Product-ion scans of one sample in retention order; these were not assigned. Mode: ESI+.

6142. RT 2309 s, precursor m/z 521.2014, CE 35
#peak_mz|height
371.1039|100
372.2401|69
502.9791|45
341.1683|35
342.1992|25
359.1749|18
489.2702|14
273.1885|10
297.1661|8
323.1404|8
375.0259|7
399.0217|7
401.0662|5
366.3917|5

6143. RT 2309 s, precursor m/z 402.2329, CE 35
#peak_mz|height
386.1939|100
385.1255|37
368.1153|2

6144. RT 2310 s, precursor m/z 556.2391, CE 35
#peak_mz|height
520.6899|100
340.9130|41
323.1214|17
358.7520|12
311.1588|12
538.3956|8
537.3454|8
519.0256|6
160.9134|3
521.4557|2
510.9484|2
163.0318|2
308.2057|2
216.8745|2

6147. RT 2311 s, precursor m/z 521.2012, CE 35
#peak_mz|height
372.2025|100
371.1313|73
503.2471|54
359.2016|29
490.3389|18
341.2281|16
342.1610|14
345.2649|14
297.2005|12
491.2117|11
336.3449|11
331.1494|10
298.2681|8
273.1806|8

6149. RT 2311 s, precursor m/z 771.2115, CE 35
#peak_mz|height
271.0639|100
272.0419|58

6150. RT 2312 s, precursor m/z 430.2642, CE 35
#peak_mz|height
385.1002|100
367.0255|8
235.0684|4
278.9559|3
177.1210|2
339.1005|2
297.0164|2
146.9388|2
191.0360|2
132.8858|1

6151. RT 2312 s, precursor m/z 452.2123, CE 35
#peak_mz|height
417.0325|100
399.0225|31
248.8634|19
416.1764|19
133.1045|18
398.1101|11
434.2180|10
151.0251|8
415.2357|7
277.0162|7
169.0080|4
290.1025|4
434.9052|4
356.1844|4

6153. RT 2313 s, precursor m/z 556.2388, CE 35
#peak_mz|height
520.9091|100
340.9904|48
358.8271|24
520.2048|23
311.1602|22
323.0276|20
503.0424|12
519.5673|7
160.9818|6
537.2172|6
538.3769|5
466.2035|4
475.3298|3
539.2310|3

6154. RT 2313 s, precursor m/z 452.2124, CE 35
#peak_mz|height
416.9278|100
398.9078|42
416.2017|22
248.9711|19
133.0375|15
434.3057|15
276.9429|11
169.0372|7
151.1584|7
433.2455|6
358.2876|4
397.6662|4
289.0207|3
288.0816|3

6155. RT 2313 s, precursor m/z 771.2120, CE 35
#peak_mz|height
271.0460|100
272.0506|58

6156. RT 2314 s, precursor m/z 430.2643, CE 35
#peak_mz|height
385.2141|100
367.1100|9
278.9912|3
191.0349|2
235.1079|2
339.2164|2
177.0020|2

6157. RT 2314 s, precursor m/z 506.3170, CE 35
#peak_mz|height
489.2884|100
453.0548|2
471.2425|1

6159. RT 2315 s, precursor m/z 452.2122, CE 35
#peak_mz|height
417.0228|100
398.8555|44
416.1205|27
434.1325|16
133.0320|12
249.0385|11
151.0328|10
380.7548|6
381.3658|6
168.8837|5
227.2898|4
290.0960|4
277.0835|3
371.0167|3

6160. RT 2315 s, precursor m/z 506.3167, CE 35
#peak_mz|height
489.2718|100
453.1037|2

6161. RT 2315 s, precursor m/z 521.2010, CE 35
#peak_mz|height
469.1043|100
410.9653|32
512.4007|16
503.4526|15
342.1320|13
327.3640|12
283.2722|12
177.0379|11
428.1436|9
504.7330|9
372.0675|8
486.9477|7
326.3076|7
439.9803|6

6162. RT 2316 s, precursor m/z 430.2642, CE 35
#peak_mz|height
385.1690|100
367.0619|7
191.0622|3
323.1320|3
279.2147|2
235.1970|2
296.1000|2
372.0862|2
388.4382|2
133.0654|2
177.1938|1
271.1065|1
147.0253|1
358.3546|1

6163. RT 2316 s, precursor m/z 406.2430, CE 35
#peak_mz|height
349.2224|100
305.1845|1
392.2804|1
378.9584|1

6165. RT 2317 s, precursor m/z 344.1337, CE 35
#peak_mz|height
326.3502|100
325.3520|49
327.3095|16
146.9379|10
272.2953|9
165.0458|9
200.0491|7
196.9515|5
286.3311|4
316.3097|4
298.1228|3
286.9513|3
314.3520|2
281.1301|2

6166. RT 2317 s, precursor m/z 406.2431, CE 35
#peak_mz|height
349.2402|100
392.0985|1
388.1902|1

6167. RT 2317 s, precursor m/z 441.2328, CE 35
#peak_mz|height
423.1938|100
397.1262|20
333.1832|19
291.0546|18
367.8677|17
405.2530|17
261.1196|16
279.3390|13
303.1258|10
321.9035|10
411.3742|9
247.2593|9
193.0578|9
387.2545|9

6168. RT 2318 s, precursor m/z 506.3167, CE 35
#peak_mz|height
489.2259|100
471.1956|1

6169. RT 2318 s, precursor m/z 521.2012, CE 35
#peak_mz|height
469.0394|100
410.7915|43
504.1807|23
486.9567|11
486.1624|11
273.9982|10
365.0216|10
327.1324|9
411.4003|7
360.3380|7
341.2668|7
279.0844|6
322.8662|6
359.2188|5

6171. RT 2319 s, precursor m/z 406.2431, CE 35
#peak_mz|height
349.2141|100
392.1495|2
379.2276|1
363.1539|1

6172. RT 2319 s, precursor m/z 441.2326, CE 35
#peak_mz|height
423.2813|100
397.3063|33
193.1820|21
243.1561|19
432.2917|18
395.1753|14
333.3149|14
413.4998|12
412.4059|11
340.7080|10
380.3209|8
351.3506|7
309.3142|7
396.0455|7

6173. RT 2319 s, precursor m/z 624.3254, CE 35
#peak_mz|height
409.0489|100
570.8928|30
190.9824|8
366.9695|6
278.8291|4
570.1674|3
234.9462|3
535.0490|2

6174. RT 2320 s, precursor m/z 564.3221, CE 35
#peak_mz|height
385.1116|100
297.0746|2
341.1172|2
220.9715|2
265.0176|2
309.2057|1
321.1049|1
177.0840|1
190.9341|1

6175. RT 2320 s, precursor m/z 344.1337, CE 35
#peak_mz|height
164.9271|100
325.3652|96
146.9834|39
312.2692|16
327.3862|16
281.0609|15
284.0530|14
253.1540|14
272.3342|13
149.1473|13
273.1460|12
182.0479|12
309.0515|11
314.8136|11

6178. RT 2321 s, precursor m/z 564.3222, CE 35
#peak_mz|height
385.1294|100
297.1893|2
341.2345|2
177.1790|2
220.9326|1
265.1487|1

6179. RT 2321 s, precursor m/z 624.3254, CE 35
#peak_mz|height
409.0165|100
570.9810|32
190.9471|8
366.9789|7
279.0647|4
570.1437|3
234.9980|3
535.2791|2
588.5333|1

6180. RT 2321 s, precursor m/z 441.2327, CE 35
#peak_mz|height
423.2557|100
279.0781|31
261.0515|14
271.2695|13
368.0935|12
405.2057|12
307.1247|11
352.1409|7
243.1950|7
175.1279|7
295.3255|6
379.2768|6
369.0988|6
413.3960|6

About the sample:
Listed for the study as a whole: Petroselinum crispum, blank sample
Instrument: LTQ-FT (Thermo Fisher Scientific)
Sample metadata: treatment: greenhouse grown, 15N labeled; tissue: shoot; organism: Petroselinum crispum; cultivar: Paramount
Study: LC-MS analysis of parsley
